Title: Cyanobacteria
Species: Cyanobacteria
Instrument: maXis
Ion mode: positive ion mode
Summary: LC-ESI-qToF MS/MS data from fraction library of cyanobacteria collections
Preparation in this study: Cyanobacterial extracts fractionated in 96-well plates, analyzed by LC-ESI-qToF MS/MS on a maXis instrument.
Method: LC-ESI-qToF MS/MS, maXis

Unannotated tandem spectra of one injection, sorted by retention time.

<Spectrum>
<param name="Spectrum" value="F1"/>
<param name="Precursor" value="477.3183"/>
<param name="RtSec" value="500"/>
<x>477.3182 474.4546 409.1457 475.3145 474.7881 349.2633 430.0804 99.0272 417.2106 301.2919 254.1462 210.1244 251.1640 285.2682 276.1292 301.2677 341.0725 178.0036 226.9525 419.4289 176.0706 311.1296</x>
<rel_int>100.0 14.3 8.7 8.3 7.4 7.1 6.6 6.4 6.2 5.7 5.6 5.5 5.5 5.4 5.3 5.3 5.2 5.1 5.0 5.0 4.9 4.9</rel_int>
</Spectrum>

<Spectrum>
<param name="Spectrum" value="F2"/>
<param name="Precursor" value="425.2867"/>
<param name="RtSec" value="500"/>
<x>425.2836 349.2670 404.0681 321.0576 249.1464 350.2741 395.0539 401.0040 145.1001 353.0847 421.0200 381.8400 260.0022 186.1098 309.1634 177.1258 223.0955 331.2827 403.0605 387.0414 189.0918 206.0937</x>
<rel_int>100.0 17.9 12.3 11.8 11.6 11.4 11.2 11.2 10.6 10.4 10.4 10.2 9.8 9.6 9.6 9.4 9.2 9.2 9.2 8.9 8.7 8.7</rel_int>
</Spectrum>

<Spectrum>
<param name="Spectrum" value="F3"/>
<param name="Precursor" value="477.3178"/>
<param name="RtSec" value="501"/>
<x>477.3169 474.2995 475.3217 350.2791 436.6923 158.9676 475.8129 348.0837 421.3545 214.0746 400.1487 344.9127 219.0327 341.6568 234.1560 269.1365 135.1179 197.0469 241.0396 243.0769 281.0017 415.2785</x>
<rel_int>100.0 14.6 11.8 7.6 7.4 7.0 6.8 6.7 6.6 6.3 6.3 6.1 6.0 6.0 5.9 5.9 5.6 5.6 5.6 5.6 5.6 5.6</rel_int>
</Spectrum>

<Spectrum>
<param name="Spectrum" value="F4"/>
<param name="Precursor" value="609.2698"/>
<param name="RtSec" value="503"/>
<x>609.2700 559.2293 485.2405 532.2370 515.2399 233.1066 592.2528 537.2825 95.0496 183.1163 176.0730 288.9265 371.0706 521.3083 494.2643 606.2156 143.0667 276.1025 551.2582 295.1775 425.1581 550.2435</x>
<rel_int>100.0 16.4 10.8 10.1 9.6 9.2 8.8 8.3 8.0 7.8 7.6 7.6 7.6 7.6 7.5 7.5 7.0 7.0 6.9 6.7 6.7 6.7</rel_int>
</Spectrum>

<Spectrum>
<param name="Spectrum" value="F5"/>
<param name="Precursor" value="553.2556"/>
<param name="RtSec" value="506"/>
<x>553.2544 551.3495 321.0895 267.1618 493.2740 419.1790 472.9654 334.1977 505.2385 224.1370 500.3937 483.2697 539.4392 205.1262 272.1225 250.1336 483.3135 301.2088 417.0031 217.0375 356.2478 327.2057</x>
<rel_int>100.0 11.1 8.3 7.2 7.2 7.0 6.7 6.5 6.5 6.3 6.3 6.0 6.0 5.9 5.9 5.8 5.7 5.4 5.4 5.3 5.3 5.2</rel_int>
</Spectrum>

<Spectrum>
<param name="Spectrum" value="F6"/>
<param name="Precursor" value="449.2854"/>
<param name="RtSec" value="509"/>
<x>449.2858 335.2153 447.2753 416.0685 325.0769 415.0643 235.1634 279.1574 408.0664 193.1140 407.0528 405.0673 404.0663 364.0773 401.0089 251.1576 322.0819 137.0566 368.0754 268.1628 375.0302 427.0648</x>
<rel_int>100.0 29.3 19.4 17.4 15.6 14.7 12.7 11.5 10.4 10.1 9.4 9.3 9.2 8.6 8.1 7.8 7.3 7.2 6.9 6.6 6.4 6.4</rel_int>
</Spectrum>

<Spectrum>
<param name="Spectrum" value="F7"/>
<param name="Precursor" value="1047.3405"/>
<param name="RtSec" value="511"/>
<x>355.2265 715.1136 713.1060 717.1040 714.1063 716.1179 635.1734 357.2315 511.1443 619.2831 356.2293 718.1379 437.1961 444.9785 634.2197 669.1525 358.4187 714.1602 627.3621 907.1617 306.8373 831.1817</x>
<rel_int>100.0 28.7 17.7 13.5 10.4 10.1 9.4 8.4 7.9 7.9 7.7 7.1 6.5 5.9 5.8 5.8 5.6 5.6 5.5 5.3 5.2 5.2</rel_int>
</Spectrum>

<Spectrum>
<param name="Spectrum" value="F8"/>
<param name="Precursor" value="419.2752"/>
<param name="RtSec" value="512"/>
<x>419.2745 416.2706 352.1691 147.1252 145.0374 342.0140 171.1332 387.2332 230.1235 385.6839 105.0799 161.1279 207.9090 273.0721 400.1729 111.0227 351.4114 145.0997 318.0727 331.2139 417.2719 162.1349</x>
<rel_int>100.0 12.6 8.0 7.3 6.5 6.4 6.1 6.1 6.0 6.0 5.9 5.9 5.9 5.9 5.9 5.7 5.7 5.5 5.5 5.5 5.5 5.3</rel_int>
</Spectrum>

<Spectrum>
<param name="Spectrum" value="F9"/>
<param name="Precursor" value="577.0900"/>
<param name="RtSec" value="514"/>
<x>577.0895 575.0931 575.4257 351.0583 271.1265 574.3334 305.1090 227.1355 377.2650 575.3787 507.3539 558.5759 495.1621 511.1970 247.1088 505.3342 138.1047 121.1036 147.1108 289.1400 300.1324 416.0692</x>
<rel_int>100.0 91.1 10.3 9.2 7.9 6.4 6.3 5.9 5.9 5.6 5.3 5.3 5.0 5.0 4.8 4.4 4.2 4.1 4.1 4.1 4.1 4.1</rel_int>
</Spectrum>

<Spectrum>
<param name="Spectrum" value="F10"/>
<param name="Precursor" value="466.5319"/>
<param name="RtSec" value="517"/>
<x>466.5342 259.0137 282.3113 451.3249 424.3116 407.7047 464.2747 433.2975 423.0479 214.0632 463.7824 179.0918 146.1084 242.2878 135.0510 108.0444 413.7991 147.0118 215.1507 216.1063 239.9566 345.2052</x>
<rel_int>100.0 5.0 4.1 4.1 3.9 3.8 3.8 3.7 3.7 3.6 3.5 3.5 3.3 3.3 3.2 3.1 3.1 3.1 3.1 3.1 3.1 3.1</rel_int>
</Spectrum>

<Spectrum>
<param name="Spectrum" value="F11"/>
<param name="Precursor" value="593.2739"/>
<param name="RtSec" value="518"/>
<x>593.2722 534.2626 533.2553 505.2303 460.2166 492.2479 184.0792 507.2778 223.1580 441.2686 145.0998 535.7159 461.2272 535.2565 572.2375 185.9660 405.2451 99.0411 297.1918 445.2012 506.2262 147.1325</x>
<rel_int>100.0 16.6 15.9 10.9 8.9 8.5 7.9 7.8 7.2 7.0 6.9 6.8 6.3 6.3 6.3 6.1 6.1 6.0 6.0 6.0 6.0 5.9</rel_int>
</Spectrum>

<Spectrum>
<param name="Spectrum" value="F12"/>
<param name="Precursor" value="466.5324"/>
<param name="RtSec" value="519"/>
<x>466.5328 263.0148 308.0800 296.1089 154.0558 242.2745 297.1646 231.1695 261.1268 433.2689 464.4010 127.0711 427.0158 219.8911 464.3324 345.2425 363.0440 239.1344 334.3474 463.2812 213.0513 277.1888</x>
<rel_int>100.0 9.9 9.7 9.5 9.4 9.0 8.5 8.4 8.4 8.0 8.0 7.9 7.9 7.4 7.4 7.2 7.0 6.9 6.9 6.7 6.5 6.4</rel_int>
</Spectrum>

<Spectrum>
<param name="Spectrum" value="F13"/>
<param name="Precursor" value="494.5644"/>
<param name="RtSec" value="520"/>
<x>494.5633 168.0622 226.9527 409.6642 242.2849 169.0570 211.2454 135.0826 249.1591 313.2643 177.0862 263.2116 388.9037 415.2806 491.2982 209.0845 380.8648 393.0118 356.9097 290.9942 375.2578 491.0230</x>
<rel_int>100.0 9.7 8.3 7.1 7.0 6.4 6.3 6.1 6.1 6.1 6.0 5.9 5.9 5.9 5.9 5.7 5.7 5.5 5.3 5.2 5.1 5.1</rel_int>
</Spectrum>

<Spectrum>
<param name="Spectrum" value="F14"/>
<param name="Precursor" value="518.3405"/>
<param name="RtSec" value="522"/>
<x>518.3412 516.3843 515.3573 447.2189 471.7329 475.8308 490.0882 507.4899 416.7595 493.7695 516.4211 265.1490 184.8928 313.0985 111.0437 407.2667 480.4828 159.1058 454.2877 395.0143 497.3181 313.1478</x>
<rel_int>100.0 43.3 41.6 32.6 32.6 32.0 32.0 29.8 29.2 29.2 29.2 26.4 25.3 25.3 24.7 24.2 24.2 23.6 23.6 23.0 23.0 22.5</rel_int>
</Spectrum>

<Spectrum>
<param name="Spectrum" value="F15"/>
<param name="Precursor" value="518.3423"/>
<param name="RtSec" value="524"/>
<x>515.3871 518.3480 515.3490 516.3927 226.9465 266.0863 158.9627 375.2344 498.4726 145.0973 208.1472 472.3945 479.2970 487.6505 194.1136 396.2335 498.5081 175.9914 451.8350 457.3128 498.3971 152.0712</x>
<rel_int>100.0 88.0 59.7 44.0 40.3 37.3 35.8 35.1 35.1 32.1 32.1 32.1 32.1 32.1 31.3 31.3 31.3 30.6 30.6 30.6 30.6 29.9</rel_int>
</Spectrum>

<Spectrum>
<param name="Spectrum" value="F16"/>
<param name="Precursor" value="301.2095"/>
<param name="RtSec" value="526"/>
<x>301.2106 258.2492 259.2507 257.2437 276.2568 299.3157 261.1812 211.0601 146.1203 257.1349 297.0511 299.1815 182.1644 186.1532 239.2344 240.2455 123.1140</x>
<rel_int>100.0 52.0 13.9 13.3 10.5 8.9 8.1 7.3 7.1 7.0 6.8 6.5 6.3 6.3 6.3 6.0 4.7</rel_int>
</Spectrum>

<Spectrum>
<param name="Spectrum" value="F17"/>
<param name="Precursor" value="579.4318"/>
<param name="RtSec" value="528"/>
<x>301.2090 579.4299 302.2127 577.3459 576.3448 577.4033 342.2343 166.0505 394.3073 577.3068 577.2480 146.1684 275.1676 301.1431 313.2744 515.3414 227.1638 393.2944 432.1628 454.9959 494.2158 154.1247</x>
<rel_int>100.0 61.7 15.4 6.1 5.0 4.6 4.6 4.2 4.1 3.9 3.3 3.2 3.1 3.0 3.0 2.8 2.8 2.7 2.7 2.7 2.7 2.6</rel_int>
</Spectrum>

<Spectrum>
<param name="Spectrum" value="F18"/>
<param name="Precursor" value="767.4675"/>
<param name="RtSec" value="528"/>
<x>767.4603 765.4536 375.1317 527.2888 307.1088 763.4828 139.0324 501.2843 637.3365 764.4943 343.2150 487.2611 335.1383 306.1194 749.4603 750.4551 680.3917 391.1806 509.2631 376.2603 525.2629 639.3406</x>
<rel_int>100.0 36.3 12.4 12.0 10.6 10.4 9.7 9.2 9.2 9.0 8.8 8.8 8.5 8.4 8.4 8.4 8.3 8.2 8.2 8.0 8.0 7.9</rel_int>
</Spectrum>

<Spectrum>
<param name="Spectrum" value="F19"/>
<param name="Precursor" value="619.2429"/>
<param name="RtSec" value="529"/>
<x>617.2445 619.2406 186.9565 184.9586 267.1546 415.2778 617.4171 263.2016 187.9555 535.4474 279.2172 375.2078 517.1776 263.1596 617.3363 385.2322</x>
<rel_int>100.0 83.8 13.6 12.6 7.9 7.9 3.0 2.8 2.7 2.7 2.6 2.2 2.1 2.1 2.1 2.0</rel_int>
</Spectrum>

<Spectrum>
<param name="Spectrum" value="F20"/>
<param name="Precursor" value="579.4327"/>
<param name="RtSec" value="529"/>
<x>301.2098 579.4316 302.2134 227.1623 394.3047 245.1701 393.3001 576.3547 184.9604 577.3856 153.1227 577.0875 199.1661 314.2086 271.1353 257.2433 270.2904 294.3065 467.2826 272.1258 576.5298 186.9583</x>
<rel_int>100.0 73.9 22.0 11.2 10.1 8.5 8.3 7.1 5.5 5.5 5.4 5.3 4.7 3.6 3.3 3.2 3.2 3.2 3.1 3.1 3.1 3.0</rel_int>
</Spectrum>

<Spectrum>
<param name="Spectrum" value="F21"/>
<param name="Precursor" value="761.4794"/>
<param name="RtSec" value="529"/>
<x>761.4789 759.4592 673.3956 431.1988 419.1986 561.3296 279.0834 718.1051 263.1264 279.1187 211.0577 389.1845 155.0279 562.3471 615.3807 521.3031 717.1110 235.1239 515.3371 636.1865 503.3048 337.1658</x>
<rel_int>100.0 27.0 24.4 19.4 19.1 14.3 12.6 12.3 11.3 9.6 9.3 9.0 8.9 8.4 8.3 7.9 7.6 7.3 7.3 7.3 7.2 7.0</rel_int>
</Spectrum>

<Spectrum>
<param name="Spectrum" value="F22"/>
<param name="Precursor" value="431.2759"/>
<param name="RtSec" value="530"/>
<x>431.2759 317.2214 107.0845 361.2537 177.0940 360.2407 299.1573 147.0407 399.2498 373.2170 409.1161 303.2245 413.2970 149.0214 247.1650 403.2882 428.7236 178.9846 313.2569 392.1873 141.1594 136.1332</x>
<rel_int>100.0 9.1 8.3 8.1 7.6 7.2 7.0 6.9 6.9 6.7 6.7 6.5 6.5 6.3 6.3 6.3 6.3 6.2 6.2 6.2 6.0 5.9</rel_int>
</Spectrum>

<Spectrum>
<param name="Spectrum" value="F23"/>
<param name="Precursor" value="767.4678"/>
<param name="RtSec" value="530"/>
<x>767.4659 765.4482 343.2149 529.3188 749.4600 731.4524 471.1966 596.3173 639.3503 763.4823 351.0496 566.3303 621.2903 351.1440 581.3182 192.0754 413.2060 513.2250 539.3284 453.2177 434.2672 487.2769</x>
<rel_int>100.0 43.8 24.2 22.0 20.7 19.3 18.7 18.4 18.4 17.3 17.1 16.7 16.4 16.2 15.8 14.7 14.4 14.4 14.4 14.2 14.0 13.5</rel_int>
</Spectrum>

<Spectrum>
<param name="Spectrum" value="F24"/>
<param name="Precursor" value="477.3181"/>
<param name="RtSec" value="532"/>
<x>477.3184 431.2757 251.1579 432.2801 474.8198 301.2109 249.1496 433.2804 475.4701 345.2043 308.1005 379.2991 461.3391 475.3167 201.0762 206.0880 419.2700 123.1157 432.1879 474.4747 195.1270 474.3218</x>
<rel_int>100.0 28.1 10.3 7.5 2.3 2.0 2.0 2.0 1.8 1.8 1.6 1.6 1.6 1.6 1.5 1.4 1.4 1.4 1.4 1.4 1.3 1.3</rel_int>
</Spectrum>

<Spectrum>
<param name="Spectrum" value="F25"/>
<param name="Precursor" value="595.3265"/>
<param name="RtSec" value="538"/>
<x>595.3243 593.2734 567.2925 522.3004 533.2523 479.2467 568.2982 421.2299 566.2948 333.1543 523.3014 326.7666 259.1107 555.3348 437.2582 568.3400 313.1371 313.2060 233.1351 399.2298 569.3035 295.1982</x>
<rel_int>100.0 29.8 20.9 19.4 15.4 13.9 10.2 10.0 9.2 8.2 8.2 8.1 7.8 7.8 7.4 7.4 6.9 6.9 6.7 6.7 6.7 6.6</rel_int>
</Spectrum>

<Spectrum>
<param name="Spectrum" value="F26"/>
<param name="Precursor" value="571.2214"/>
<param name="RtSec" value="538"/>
<x>569.2189 571.2222 490.2994 569.3188 489.2964 305.0514 437.1938 285.2075 513.7434 351.0420 285.2999 534.3160 382.4544 291.1194 227.9488 119.0449 180.0618 486.8419 529.2312 510.2849 569.5267 369.2138</x>
<rel_int>100.0 92.0 13.5 13.3 12.9 12.0 12.0 11.2 10.1 9.9 9.7 9.7 9.5 9.3 9.1 8.9 8.5 8.5 8.5 8.3 8.2 8.0</rel_int>
</Spectrum>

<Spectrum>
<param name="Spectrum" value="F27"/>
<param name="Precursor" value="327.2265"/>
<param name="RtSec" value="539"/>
<x>327.2255 325.2159 284.2986 205.1003 283.2612 196.1761 285.3010 108.0918 192.1800 311.1958 135.1202 325.1746 164.1478 169.0281 224.2023 285.1205 289.1497 213.9144 251.1762 157.0039 182.1614 201.1239</x>
<rel_int>100.0 12.4 9.9 8.1 7.5 7.2 7.2 7.0 7.0 6.7 6.3 5.9 5.6 5.6 5.6 5.6 5.6 5.4 5.4 5.0 5.0 5.0</rel_int>
</Spectrum>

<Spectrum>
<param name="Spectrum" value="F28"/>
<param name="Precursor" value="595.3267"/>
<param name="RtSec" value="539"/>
<x>595.3227 421.2410 593.2655 233.1337 568.3020 593.4117 277.1748 159.1206 494.5650 413.8509 145.1163 323.2324 201.1550 202.0394 250.0735 463.2383 285.1535 295.0714 574.3617 327.2296 339.1855 493.2629</x>
<rel_int>100.0 22.5 18.6 13.1 12.9 11.5 10.6 10.1 9.7 9.6 9.2 9.0 8.9 8.9 8.9 8.9 8.7 8.7 8.5 8.3 8.3 8.3</rel_int>
</Spectrum>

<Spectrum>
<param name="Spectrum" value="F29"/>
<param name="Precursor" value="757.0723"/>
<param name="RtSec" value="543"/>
<x>395.0160 393.0186 757.0689 394.0222 396.0187 755.0704 290.9850 329.0523 247.1332 249.1470 292.9821 313.0970 361.0435 211.0617 142.9969 397.0118 211.0426 394.0610 145.0991 353.0616 281.1148 229.1191</x>
<rel_int>100.0 91.5 43.1 25.9 21.7 18.4 12.3 11.1 10.7 9.7 9.6 7.7 7.1 6.7 6.6 6.5 6.2 5.7 5.2 4.7 4.5 4.3</rel_int>
</Spectrum>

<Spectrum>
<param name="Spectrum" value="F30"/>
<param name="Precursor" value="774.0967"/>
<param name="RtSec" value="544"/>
<x>383.0276 448.9904 699.1110 498.8951 430.9030 351.0529 698.1307 772.4641 353.0517 697.1300 771.4859 443.1491 233.1701 386.0467 495.5699 124.0757 324.7511 334.0480 434.9676 192.0833 167.0596 428.1214</x>
<rel_int>100.0 93.8 73.6 64.6 50.7 50.0 44.4 43.1 40.3 40.3 40.3 39.6 38.9 35.4 35.4 34.7 34.7 34.7 34.7 34.0 33.3 33.3</rel_int>
</Spectrum>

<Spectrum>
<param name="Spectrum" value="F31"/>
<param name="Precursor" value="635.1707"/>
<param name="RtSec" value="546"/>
<x>635.1683 633.1678 353.0546 351.0564 305.0982 271.1294 225.1213 354.0585 419.0143 418.0092 352.0609 371.0636 265.2491 362.9247 417.0123 430.9097 633.4280 240.1498 241.1601 416.0010 201.1692 369.0635</x>
<rel_int>100.0 79.1 23.5 22.7 6.4 5.7 5.3 4.7 4.4 3.8 3.7 3.3 3.0 3.0 2.9 2.9 2.6 2.5 2.4 2.2 2.1 2.1</rel_int>
</Spectrum>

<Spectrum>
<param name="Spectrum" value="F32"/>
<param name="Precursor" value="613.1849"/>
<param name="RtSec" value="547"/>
<x>249.1306 121.1006 250.1331 611.1888 613.1788 218.1658 122.1047 146.1025 251.1195 151.0640 115.0211 222.0857 142.0758 175.0578 281.1952 570.3768 399.3011 231.1841 247.1429 403.2918 383.2213 269.2181</x>
<rel_int>100.0 38.9 24.6 17.9 16.3 8.9 6.8 6.8 5.5 4.8 4.5 4.3 4.2 4.1 4.1 4.1 4.0 3.9 3.9 3.8 3.7 3.6</rel_int>
</Spectrum>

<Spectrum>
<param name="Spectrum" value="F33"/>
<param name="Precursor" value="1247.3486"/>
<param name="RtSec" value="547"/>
<x>635.1674 633.1667 636.1719 637.1732 634.1693 638.1859 353.0494 1245.3369 351.0554 305.1010 637.2671 639.1677 497.2775 214.1299 416.0050 419.0142 775.4213 422.0287 610.0657 249.1429 389.2012 577.7102</x>
<rel_int>100.0 87.7 46.1 28.7 22.7 6.7 6.4 5.7 5.3 4.9 4.9 4.8 4.6 3.8 3.8 3.8 3.6 3.3 3.2 3.1 3.1 3.1</rel_int>
</Spectrum>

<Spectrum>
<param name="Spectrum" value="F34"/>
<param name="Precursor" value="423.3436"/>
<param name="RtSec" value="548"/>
<x>423.3440 149.0601 183.0732 321.2106 361.1285 267.0803 109.0997 147.1202 337.1874 170.0829 218.9178 295.1944 216.9201 255.0772 408.3795 210.9905 312.2887 421.2316 421.3258 250.9745 348.2620 213.0363</x>
<rel_int>100.0 9.2 9.2 9.2 8.8 8.5 8.3 8.3 7.9 7.6 7.6 7.6 7.4 7.4 7.4 7.2 6.7 6.7 6.7 6.5 6.5 6.3</rel_int>
</Spectrum>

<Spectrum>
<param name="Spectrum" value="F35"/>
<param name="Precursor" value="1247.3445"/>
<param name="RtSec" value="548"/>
<x>633.1660 635.1664 636.1711 637.1684 634.1657 226.9500 305.0948 353.0555 638.1683 351.0589 372.0641 513.3057 241.1631 647.2914 324.1277 362.9476 417.0117 240.1443 283.0905 352.0450 337.1728 346.1149</x>
<rel_int>100.0 60.4 35.4 33.2 23.7 16.7 15.9 12.2 9.9 8.1 7.7 7.4 7.3 7.1 6.8 6.8 6.8 6.6 6.6 6.4 6.3 6.2</rel_int>
</Spectrum>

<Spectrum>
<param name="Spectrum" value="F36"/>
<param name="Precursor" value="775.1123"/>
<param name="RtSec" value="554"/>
<x>775.1125 633.1676 715.0876 635.1631 773.1133 714.1008 717.0926 713.0914 636.1630 305.1184 331.0552 297.0863 301.2075 353.0521 249.1315 716.0918 273.1460 351.0572 379.9360 329.1303 553.2366 128.8627</x>
<rel_int>100.0 42.7 40.7 40.0 30.8 25.5 19.7 17.7 15.2 13.3 12.9 11.5 11.0 10.8 9.9 9.9 9.3 8.9 8.5 8.2 8.0 7.7</rel_int>
</Spectrum>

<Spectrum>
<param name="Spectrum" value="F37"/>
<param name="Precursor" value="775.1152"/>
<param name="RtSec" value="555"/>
<x>775.1137 773.1070 715.0817 633.1581 635.1671 445.0364 351.0489 714.1247 301.2132 716.0963 634.6194 451.0095 494.9425 203.1100 415.3014 771.4984 325.1026 158.9586 225.1388 132.0334 134.1087 642.1669</x>
<rel_int>100.0 46.2 24.2 23.8 21.6 16.5 13.9 13.9 13.5 12.7 12.5 11.9 11.9 11.5 11.1 11.1 10.9 10.7 10.7 10.5 10.5 10.5</rel_int>
</Spectrum>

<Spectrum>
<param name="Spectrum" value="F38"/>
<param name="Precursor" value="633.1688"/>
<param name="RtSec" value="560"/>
<x>633.1683 351.0600 631.4327 271.1292 354.0572 553.2424 631.3669 430.9065 226.9576 214.1502 435.2585 602.7487 629.9609 425.2482 419.2408 161.0974 417.9971 451.0605 616.2913 276.0429 362.9225 448.3258</x>
<rel_int>100.0 39.0 37.0 32.8 20.4 19.4 17.6 16.8 15.8 15.0 14.0 14.0 13.4 13.2 12.9 12.7 12.7 12.7 12.7 12.4 12.4 12.4</rel_int>
</Spectrum>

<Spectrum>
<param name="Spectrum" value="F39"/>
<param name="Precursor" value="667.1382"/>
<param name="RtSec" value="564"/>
<x>667.1356 665.1364 351.0554 305.1189 385.0262 353.0474 448.9944 289.0888 386.0304 665.4682 225.1253 450.9817 369.0632 383.0290 226.9522 447.9757 133.1151 306.1366 328.1385 267.8483 420.0196 194.9377</x>
<rel_int>100.0 66.4 15.1 14.2 11.9 10.9 9.6 8.9 8.9 8.3 7.9 7.8 7.7 7.2 6.8 6.7 6.0 5.3 5.3 5.2 5.1 4.9</rel_int>
</Spectrum>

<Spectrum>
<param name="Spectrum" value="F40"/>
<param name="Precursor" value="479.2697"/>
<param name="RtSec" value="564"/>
<x>254.2869 441.3331 449.3799 439.2827 381.2913 463.7354 187.1073 205.0747 207.1003 258.2827 409.1881 108.9085 436.3719 437.1289 165.0926 197.0188 226.9462 133.1036 257.3005 295.1808 477.2246 282.3217</x>
<rel_int>100.0 81.8 59.1 54.5 51.1 51.1 48.9 47.7 46.6 45.5 45.5 43.2 43.2 43.2 42.0 42.0 42.0 40.9 40.9 40.9 40.9 38.6</rel_int>
</Spectrum>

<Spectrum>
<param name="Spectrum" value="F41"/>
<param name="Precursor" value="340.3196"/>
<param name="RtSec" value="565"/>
<x>340.3183 242.1346 136.1238 156.1359 313.2099 315.0768 198.9960 302.1420 324.1564 337.1107 338.1017 317.1680 159.1232 303.7527 327.1912 338.3412 295.1958 301.2101 244.1486 328.2540 338.1724 283.1006</x>
<rel_int>100.0 7.9 6.6 6.5 6.5 6.5 6.3 6.3 5.9 5.9 5.9 5.8 5.7 5.6 5.3 5.3 5.2 5.2 4.9 4.9 4.9 4.8</rel_int>
</Spectrum>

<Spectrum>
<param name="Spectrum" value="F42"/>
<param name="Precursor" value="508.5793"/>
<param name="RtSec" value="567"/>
<x>508.5797 256.2639 439.1454 506.3475 479.2749 250.0801 439.3153 306.8964 440.3181 139.1121 506.5784 270.3150 492.5450 447.8039 505.8083 258.2753 421.1750 506.4799 445.2890 285.3050 428.9625 506.7979</x>
<rel_int>100.0 12.6 9.6 7.2 6.2 6.0 6.0 5.8 5.7 5.6 5.6 5.5 5.5 5.3 5.3 5.2 5.2 5.2 5.1 5.0 4.8 4.8</rel_int>
</Spectrum>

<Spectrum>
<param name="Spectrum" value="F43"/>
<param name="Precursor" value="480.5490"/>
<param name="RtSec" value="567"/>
<x>480.5483 439.3134 254.2836 464.5204 299.3087 271.2302 478.3082 295.1400 283.3118 226.9524 241.2777 353.1560 258.2827 341.1312 315.2536 477.3175 279.1367 391.9349 464.3445 478.2560 478.5225 150.0605</x>
<rel_int>100.0 18.2 16.7 16.3 13.2 13.0 12.5 12.3 10.9 10.4 10.4 10.4 9.9 9.7 9.2 9.2 9.0 9.0 9.0 9.0 9.0 8.7</rel_int>
</Spectrum>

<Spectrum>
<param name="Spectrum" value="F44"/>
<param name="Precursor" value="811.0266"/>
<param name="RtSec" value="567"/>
<x>351.0537 811.0198 353.0542 809.0274 416.0039 354.0559 418.0074 352.0618 417.0097 369.0677 419.0095 482.9531 371.0625 271.1256 97.9094 773.7546 457.0317 297.8850 320.1915 393.0930 226.9494 387.0255</x>
<rel_int>100.0 85.3 60.8 34.9 34.4 30.3 22.6 20.9 20.9 17.9 11.6 9.1 8.3 7.3 7.0 7.0 6.9 6.8 6.8 6.8 6.6 6.6</rel_int>
</Spectrum>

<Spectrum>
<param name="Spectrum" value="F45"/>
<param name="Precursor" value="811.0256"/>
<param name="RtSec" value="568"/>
<x>811.0258 353.0545 351.0558 809.0291 418.0052 416.0089 352.0567 369.0674 808.0834 482.9514 371.0705 354.0578 480.9586 419.0110 417.0113 372.0635 791.0334 809.4999 370.0691 448.9883 742.6636 807.0786</x>
<rel_int>100.0 66.0 63.1 51.7 27.2 21.7 11.4 10.5 9.2 8.2 8.2 6.3 6.3 5.6 4.9 3.8 3.3 2.7 2.6 2.6 2.4 2.4</rel_int>
</Spectrum>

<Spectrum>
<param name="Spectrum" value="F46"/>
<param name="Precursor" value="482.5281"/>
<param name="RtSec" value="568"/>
<x>480.5501 482.5304 254.2865 242.2839 226.2532 464.0574 449.0768 395.1369 439.3169 465.5308 444.6889 466.5387 135.0787 255.2840 165.1235 461.4845 239.2480 476.2910 228.2616 256.2612 308.1355 392.0888</x>
<rel_int>100.0 61.0 24.7 9.7 8.2 6.3 6.2 6.0 6.0 5.9 5.6 5.6 5.3 5.1 4.9 4.9 4.8 4.8 4.7 4.7 4.6 4.6</rel_int>
</Spectrum>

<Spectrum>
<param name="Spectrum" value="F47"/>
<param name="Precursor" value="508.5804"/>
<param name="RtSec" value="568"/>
<x>508.5766 506.3473 221.0699 177.1073 379.3551 226.9675 369.7955 369.2086 254.2866 435.2798 132.0406 378.3248 419.0744 247.8695 355.2570 396.3721 463.0205 177.0040 195.1575 466.5215 256.2580 467.4289</x>
<rel_int>100.0 8.0 7.7 6.0 6.0 5.9 5.9 5.7 5.5 5.3 5.2 5.2 5.2 5.0 4.9 4.9 4.9 4.8 4.8 4.8 4.7 4.7</rel_int>
</Spectrum>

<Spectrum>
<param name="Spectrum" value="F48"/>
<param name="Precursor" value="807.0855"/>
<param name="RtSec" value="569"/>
<x>351.0565 353.0525 416.0064 807.0848 418.0059 352.0598 417.0154 805.0871 369.0636 371.0624 436.0140 419.0128 480.9644 434.0181 271.1280 725.1671 482.9561 363.0435 249.1515 330.0523 354.0582 431.0798</x>
<rel_int>100.0 45.4 41.2 31.5 18.5 14.1 13.1 12.6 10.7 10.0 9.2 7.2 6.2 6.1 5.6 5.4 5.0 4.5 4.1 4.1 4.1 4.1</rel_int>
</Spectrum>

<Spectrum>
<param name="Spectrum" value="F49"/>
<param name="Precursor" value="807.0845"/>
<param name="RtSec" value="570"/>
<x>351.0548 353.0535 416.0102 807.0803 805.0869 413.0564 419.0081 371.0648 418.0062 369.0669 352.0578 494.5699 414.0559 411.0551 271.1298 497.9792 127.0440 287.1670 482.9670 504.5469 133.9569 141.0530</x>
<rel_int>100.0 70.5 50.3 50.3 30.4 21.2 20.2 18.8 18.7 17.6 13.2 12.7 9.7 8.4 8.2 8.1 7.5 7.5 7.5 7.4 7.2 7.2</rel_int>
</Spectrum>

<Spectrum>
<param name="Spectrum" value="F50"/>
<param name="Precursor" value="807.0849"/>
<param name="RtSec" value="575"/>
<x>807.0854 353.0549 417.0146 805.0829 749.0578 445.0456 351.0560 419.0145 667.1351 745.0649 748.0726 416.0078 354.0496 281.0984 443.0461 665.1357 217.1517 371.0647 747.0630 666.1371 338.0943 450.9872</x>
<rel_int>100.0 55.8 52.7 41.0 38.7 33.9 31.5 29.2 22.6 22.2 17.7 17.5 17.1 16.8 16.0 15.3 13.3 13.1 12.1 11.7 11.4 11.2</rel_int>
</Spectrum>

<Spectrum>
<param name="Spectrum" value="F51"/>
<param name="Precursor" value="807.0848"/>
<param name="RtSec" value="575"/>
<x>807.0841 805.0861 351.0555 418.0053 416.0068 353.0537 747.0732 665.1423 667.1451 417.0150 445.0456 419.0127 748.0655 745.0640 272.1177 226.9516 371.0644 749.0587 750.0613 746.0689 443.0508 337.0903</x>
<rel_int>100.0 54.1 20.2 17.8 14.5 13.6 13.3 11.8 11.6 9.6 9.3 9.0 8.0 7.0 5.5 5.4 5.3 5.2 5.2 5.1 4.7 4.7</rel_int>
</Spectrum>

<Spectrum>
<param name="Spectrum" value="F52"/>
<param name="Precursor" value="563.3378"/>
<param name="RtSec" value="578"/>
<x>563.3364 226.9510 362.9232 430.9156 309.3206 158.9639 289.9152 561.2454 279.2297 424.8972 561.3821 153.0346 444.2647 473.9784 105.0696 494.3661 524.3435 456.3595 435.9066 357.9072 450.2791 159.0780</x>
<rel_int>100.0 6.8 4.3 2.6 2.5 2.4 2.3 2.3 2.2 2.2 2.2 2.1 2.1 2.1 2.1 2.0 2.0 1.9 1.9 1.8 1.8 1.8</rel_int>
</Spectrum>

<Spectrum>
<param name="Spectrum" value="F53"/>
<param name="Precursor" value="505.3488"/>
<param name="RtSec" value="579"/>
<x>505.3449 184.8860 193.0335 243.0552 464.3443 283.7808 437.1865 284.2872 502.5459 235.0705 270.3066 219.1122 219.0061 429.3787 240.0889 256.2705 263.1110 468.3583 485.0386 256.3020 459.2124 481.2023</x>
<rel_int>100.0 59.4 49.0 46.2 44.3 43.4 43.4 42.5 42.5 41.5 41.5 40.6 38.7 37.7 36.8 36.8 36.8 36.8 36.8 35.8 35.8 35.8</rel_int>
</Spectrum>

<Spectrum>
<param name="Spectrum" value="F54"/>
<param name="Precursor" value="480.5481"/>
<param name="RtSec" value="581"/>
<x>480.5477 258.2774 242.2846 153.1010 464.5213 466.3618 254.2799 461.0051 255.1692 288.9095 230.9451 255.2934 376.9165 89.0851 347.2079 478.5515 135.0531 463.3482 265.9203 286.3141 470.6867 174.1610</x>
<rel_int>100.0 12.2 12.0 7.6 7.6 7.5 7.4 6.8 6.2 6.2 6.0 5.7 5.7 5.6 5.6 5.4 5.2 5.1 5.0 4.9 4.9 4.7</rel_int>
</Spectrum>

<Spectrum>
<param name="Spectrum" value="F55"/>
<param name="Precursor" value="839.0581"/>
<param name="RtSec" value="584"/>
<x>839.0575 837.0594 779.0539 781.0508 777.0552 351.0564 353.0533 780.0569 450.9817 448.9874 385.0305 417.0128 510.9926 369.0626 419.0117 383.0302 699.1257 443.0301 226.9513 778.0582 271.1258 445.0284</x>
<rel_int>100.0 43.7 12.4 7.8 6.2 5.3 4.7 4.4 4.3 4.0 3.5 3.5 3.3 3.3 3.0 2.8 2.6 2.6 2.2 2.0 1.9 1.8</rel_int>
</Spectrum>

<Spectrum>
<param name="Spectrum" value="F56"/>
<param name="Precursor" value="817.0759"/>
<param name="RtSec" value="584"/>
<x>421.0480 423.0481 249.1496 455.0192 453.0213 424.0469 397.0308 361.0402 281.1196 395.0176 259.0169 456.0245 815.0729 363.0449 359.0315 329.0704 391.0029 211.0406 179.0877 393.0061 207.1029 341.1201</x>
<rel_int>100.0 94.4 84.1 81.6 75.8 40.4 39.5 34.5 33.9 33.9 33.4 33.4 30.5 29.8 29.6 27.3 25.6 25.3 25.1 25.1 23.3 22.2</rel_int>
</Spectrum>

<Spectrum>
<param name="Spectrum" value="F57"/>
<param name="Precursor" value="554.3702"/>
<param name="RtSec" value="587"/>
<x>554.3707 551.3480 543.8741 551.6208 552.3825 551.8137 232.1273 373.6707 551.9777 528.9971 543.3764 254.1374 320.2271 550.9772 220.9277 340.3625 362.9350 416.7726 549.9593 352.9051 409.3374 264.0287</x>
<rel_int>100.0 7.7 6.7 5.3 5.3 5.0 4.9 4.3 4.3 4.1 4.0 4.0 3.9 3.9 3.8 3.8 3.6 3.6 3.5 3.4 3.4 3.3</rel_int>
</Spectrum>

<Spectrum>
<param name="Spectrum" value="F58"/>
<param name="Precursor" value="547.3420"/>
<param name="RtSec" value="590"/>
<x>547.3415 468.3604 469.3579 545.3777 148.0922 441.3701 267.1843 403.2238 545.4951 251.1605 509.3724 456.8229 434.4700 147.0116 420.8765 541.5764 504.9623 95.0476 175.1210 215.1037 279.1531 363.3176</x>
<rel_int>100.0 10.2 7.9 6.2 5.3 5.1 4.8 4.8 4.8 4.7 4.7 4.6 4.3 4.2 4.2 4.2 4.2 4.1 4.1 4.1 4.1 4.1</rel_int>
</Spectrum>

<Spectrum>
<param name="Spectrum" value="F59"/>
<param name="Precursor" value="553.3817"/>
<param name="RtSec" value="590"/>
<x>553.3810 551.3249 551.6309 147.0092 550.6261 127.0349 551.8315 551.0142 341.3662 214.1677 270.2804 124.0847 282.3175 486.9425 117.0921 335.1913 518.3136 488.8283 323.8482 187.1481 232.1231 277.1749</x>
<rel_int>100.0 32.4 20.1 10.5 10.5 10.3 10.1 9.8 9.4 9.2 9.2 9.0 8.8 8.8 8.6 8.6 8.3 8.1 7.7 7.5 7.5 7.5</rel_int>
</Spectrum>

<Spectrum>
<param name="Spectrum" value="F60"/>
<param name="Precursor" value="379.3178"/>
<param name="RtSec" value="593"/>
<x>379.3168 377.3027 248.8069 342.2382 376.2099 107.0492 290.9970 350.4007 277.1650 299.0985 158.9600 245.1259 339.2662 174.9446 349.2766 173.1330 346.1064 301.2086 331.1773 183.1163 359.2551 374.0090</x>
<rel_int>100.0 50.4 4.6 3.9 3.8 3.7 3.6 3.6 3.4 3.4 3.3 3.3 3.2 3.1 3.1 3.0 3.0 2.9 2.6 2.5 2.5 2.5</rel_int>
</Spectrum>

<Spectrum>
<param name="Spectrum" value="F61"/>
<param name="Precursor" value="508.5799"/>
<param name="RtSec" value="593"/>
<x>508.5781 217.1370 317.7033 256.2991 258.3103 256.2654 224.1100 242.2832 161.0974 166.9569 207.0946 284.3009 471.7909 166.0811 507.0574 195.1017 111.1169 194.9989 257.2654 360.2138 380.8058 427.3562</x>
<rel_int>100.0 7.8 6.9 6.7 6.4 6.2 6.1 6.1 5.9 5.9 5.9 5.9 5.9 5.8 5.8 5.6 5.4 5.4 5.4 5.4 5.4 5.4</rel_int>
</Spectrum>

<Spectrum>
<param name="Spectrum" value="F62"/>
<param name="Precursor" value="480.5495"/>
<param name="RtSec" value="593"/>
<x>480.5461 256.2946 219.0179 258.2739 319.7000 379.3065 241.2837 439.3221 186.9141 406.1504 459.2933 330.2364 380.3011 437.3079 442.3329 478.7301 177.1180 230.2440 328.1241 255.2870 253.1895 441.3307</x>
<rel_int>100.0 10.3 8.4 8.1 7.7 6.9 6.5 6.1 6.0 5.8 5.6 5.2 5.2 5.2 5.2 5.2 5.0 5.0 5.0 4.9 4.7 3.9</rel_int>
</Spectrum>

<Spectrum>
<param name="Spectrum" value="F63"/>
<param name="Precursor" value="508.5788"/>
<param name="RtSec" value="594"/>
<x>508.5800 506.5724 256.2626 441.3304 226.9523 232.1383 467.2478 210.1156 415.3140 256.3018 492.5331 254.2870 214.1270 345.1346 371.1550 358.8480 248.1326 378.3283 424.1902 157.0763 217.1224 411.2319</x>
<rel_int>100.0 8.9 8.0 7.8 4.1 3.9 3.8 3.7 3.6 3.5 3.5 3.5 3.4 3.4 3.4 3.3 3.2 3.2 3.2 3.1 3.1 3.1</rel_int>
</Spectrum>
